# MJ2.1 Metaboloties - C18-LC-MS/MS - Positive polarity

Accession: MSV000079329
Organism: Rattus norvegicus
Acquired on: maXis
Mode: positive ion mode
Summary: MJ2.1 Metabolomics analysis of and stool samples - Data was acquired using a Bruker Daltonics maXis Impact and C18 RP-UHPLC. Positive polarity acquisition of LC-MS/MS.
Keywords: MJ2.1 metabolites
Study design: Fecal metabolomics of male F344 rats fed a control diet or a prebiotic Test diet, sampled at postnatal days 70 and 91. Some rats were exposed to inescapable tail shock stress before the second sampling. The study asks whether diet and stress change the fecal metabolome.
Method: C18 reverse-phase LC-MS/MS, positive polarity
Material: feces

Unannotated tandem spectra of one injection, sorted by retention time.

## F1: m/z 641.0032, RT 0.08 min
M/Z: 196.9985,247.9370,307.0039,359.7586,413.9689,414.9586,429.1185,456.8668,463.0880,474.4214,514.3804,562.0156,582.0156,584.7209,597.1707,602.0170,603.0231,637.9767
Int.: 34,27,31,25,24,27,24,27,32,25,27,24,32,26,31,100,51,25

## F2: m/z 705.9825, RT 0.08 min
M/Z: 263.9918,425.2764,517.9985,544.0328,566.9689,581.9913,602.0215,603.0260,622.0149,622.0917,644.0135,645.0081,657.9866,677.9686,685.9728,690.0034,691.8765,705.9801
Int.: 11,10,15,10,12,10,38,11,29,12,23,23,16,11,14,19,9,100

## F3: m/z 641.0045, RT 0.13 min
M/Z: 179.0410,310.9950,373.9695,430.4292,455.9934,456.8290,460.3368,460.4221,518.0190,539.4563,540.0015,542.0222,582.0177,601.7176,601.9609,602.0225,630.9896,641.0123
Int.: 20,24,24,20,29,20,34,24,23,20,39,26,29,20,20,100,20,21

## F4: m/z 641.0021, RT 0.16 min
M/Z: 169.0074,247.9965,304.2441,327.9978,383.9467,393.9686,447.0273,484.7267,488.2700,490.0596,540.0061,562.0146,592.8785,598.1766,602.0179,622.0250,631.5089,638.1060
Int.: 21,20,20,21,20,26,23,21,20,27,21,31,21,21,100,27,25,21

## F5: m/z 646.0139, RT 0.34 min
M/Z: 232.9317,335.1950,431.4113,431.8987,445.1042,452.0435,457.9680,508.9566,512.9023,514.8358,517.3108,529.9261,546.2422,553.7536,587.5317,602.0339,644.0101,646.0103
Int.: 6,6,7,7,6,6,6,6,7,6,8,7,7,7,6,11,100,7

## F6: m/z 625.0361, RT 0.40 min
M/Z: 393.9710,415.9718,455.9868,475.9917,477.9888,540.0049,541.0073,558.0156,622.0283,623.0307
Int.: 5,3,3,4,5,14,3,5,100,32

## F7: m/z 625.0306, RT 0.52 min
M/Z: 393.9700,455.9850,475.9922,477.9879,540.0048,558.0146,622.0286,623.0311
Int.: 6,3,4,7,16,6,100,35

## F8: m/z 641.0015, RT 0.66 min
M/Z: 142.0087,243.0835,290.0057,300.0176,307.9903,332.0319,373.9682,410.4186,422.5049,423.9364,434.8702,501.0218,527.2701,582.0165,597.9575,602.0207,603.0229,623.0635
Int.: 15,16,16,14,18,15,17,16,14,15,15,15,18,43,15,100,21,15

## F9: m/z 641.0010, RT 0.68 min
M/Z: 168.0060,222.9280,396.4664,409.7544,434.4102,450.7762,455.9926,457.9977,464.3678,465.9543,498.9458,503.8695,511.8716,552.8509,569.1151,574.7732,602.0205,603.0265
Int.: 12,15,16,12,13,14,16,12,14,12,12,13,12,16,16,13,100,13

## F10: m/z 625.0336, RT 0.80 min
M/Z: 393.9705,455.9852,475.9926,477.9879,540.0044,558.0140,622.0282,623.0311
Int.: 3,4,3,7,16,5,100,29

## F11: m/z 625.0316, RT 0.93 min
M/Z: 393.9708,455.9873,475.9923,477.9892,540.0047,541.0076,558.0152,622.0278,623.0314
Int.: 4,4,3,7,12,4,5,100,31

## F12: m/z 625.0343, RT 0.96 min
M/Z: 393.9693,415.9702,455.9872,475.9913,477.9885,540.0051,541.0065,558.0147,622.0289,623.0309
Int.: 5,3,3,4,6,14,4,5,100,34

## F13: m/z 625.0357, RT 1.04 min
M/Z: 393.9696,477.9879,540.0050,541.0081,558.0145,622.0276,623.0309
Int.: 3,5,13,3,4,100,31

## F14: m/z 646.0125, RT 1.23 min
M/Z: 96.0876,133.0680,205.8523,338.8814,347.1908,351.3946,403.9317,437.3324,444.7938,468.7352,514.4659,543.5226,563.1076,576.4046,580.7085,604.9155,644.0089,644.1569
Int.: 11,8,8,8,10,8,10,10,12,8,9,12,10,8,8,12,100,10

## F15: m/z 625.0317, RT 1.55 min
M/Z: 455.9855,475.9922,477.9878,540.0055,541.0068,558.0145,622.0287,623.0308
Int.: 4,3,5,16,3,5,100,35

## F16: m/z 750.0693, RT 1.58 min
M/Z: 129.0522,173.0147,373.9925,382.8607,477.9833,503.9145,540.0071,547.9956,602.0262,622.0258,639.9586,644.0038,678.9915,705.9822,711.9287,723.9816,727.9339,729.9395
Int.: 100,11,12,15,15,11,12,11,30,19,11,13,15,47,13,17,12,16

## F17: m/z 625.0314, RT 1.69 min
M/Z: 393.9695,455.9851,475.9928,477.9881,540.0051,541.0068,558.0146,622.0281,623.0312
Int.: 4,3,4,7,16,4,5,100,34

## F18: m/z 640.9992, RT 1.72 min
M/Z: 124.0037,149.0112,167.0154,226.9715,323.2336,338.8046,374.9659,501.2357,502.7904,503.0133,518.0213,540.0013,540.7176,582.0205,602.0241,603.0227,617.9498,637.9821
Int.: 17,15,15,16,15,15,17,17,17,19,15,28,15,21,100,15,17,14

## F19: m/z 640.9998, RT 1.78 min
M/Z: 229.9224,266.9298,269.9411,333.7138,372.0228,373.9541,456.1915,471.8181,503.5129,517.9985,536.1966,540.0075,541.0321,544.0329,562.0300,602.0233,603.0196,619.9606
Int.: 28,30,24,23,27,27,21,21,27,24,23,30,26,23,23,100,43,23

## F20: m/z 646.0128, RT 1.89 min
M/Z: 206.9692,224.9423,321.9124,359.9547,361.9907,377.8279,453.0121,467.8706,468.8645,490.9712,515.4722,525.0177,539.2623,548.8383,549.3927,622.0092,644.0105,646.0154
Int.: 7,8,8,8,8,8,11,8,9,8,10,11,8,11,10,13,100,18

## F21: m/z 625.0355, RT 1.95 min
M/Z: 393.9694,475.9915,477.9886,540.0055,541.0074,558.0149,622.0279,623.0310
Int.: 5,4,6,15,4,4,100,29

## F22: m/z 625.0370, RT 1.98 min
M/Z: 393.9702,455.9854,475.9926,477.9883,540.0042,541.0062,558.0137,622.0283,623.0308
Int.: 5,5,3,6,14,4,5,100,36

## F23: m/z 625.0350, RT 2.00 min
M/Z: 331.9529,393.9699,415.9693,455.9861,475.9933,477.9884,540.0058,541.0076,558.0148,622.0284,623.0301
Int.: 3,5,3,4,4,6,12,4,4,100,35

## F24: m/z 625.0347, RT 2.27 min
M/Z: 413.9753,455.9861,475.9939,477.9882,540.0052,541.0081,558.0150,622.0283,623.0311
Int.: 3,3,4,8,14,4,5,100,31

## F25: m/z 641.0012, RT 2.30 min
M/Z: 229.9435,248.9147,248.9774,310.0318,311.0054,381.8848,391.8996,393.9682,405.1075,434.8746,466.9077,512.9114,515.8694,537.9841,540.0187,562.0039,582.0202,602.0203
Int.: 15,15,15,14,14,14,17,18,15,14,17,14,15,15,34,15,36,100

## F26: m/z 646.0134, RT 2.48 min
M/Z: 145.0144,173.1053,212.0916,250.0860,343.8845,345.0800,352.9802,421.8336,475.9640,480.4421,488.7840,494.9702,496.2759,575.1355,600.5176,602.0192,602.0630,644.0116
Int.: 8,9,9,9,9,9,10,9,8,9,8,9,8,10,8,9,9,100

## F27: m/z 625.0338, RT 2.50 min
M/Z: 393.9693,455.9874,475.9921,477.9891,540.0044,541.0068,558.0146,622.0285,623.0305
Int.: 4,3,4,7,14,5,5,100,33

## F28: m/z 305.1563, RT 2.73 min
M/Z: 116.9600,122.0608,137.0583,162.8611,164.9841,166.8664,187.0615,188.0283,188.8907,192.9426,193.0420,201.8951,202.8922,208.9575,218.9504,224.8766,242.9100,305.1560
Int.: 7,8,8,8,8,7,10,7,9,7,7,8,12,8,8,7,7,100

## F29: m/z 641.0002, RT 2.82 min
M/Z: 172.0998,260.9159,317.9971,329.9596,354.0982,365.3689,376.0176,383.9663,414.4687,442.8715,445.3560,455.9893,517.9968,540.0028,562.0097,582.0084,602.0200,603.0223
Int.: 10,10,12,10,10,12,9,11,10,11,10,11,14,9,14,16,100,16

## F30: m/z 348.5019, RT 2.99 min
M/Z: 98.9758,104.9497,130.9369,141.0579,172.1043,172.9223,182.9581,188.1101,189.0411,198.9117,204.9917,228.0510,249.9508,252.9471,265.1624,300.9517,314.3522,329.9017
Int.: 95,76,88,81,99,92,84,92,86,77,99,80,76,86,84,100,77,80
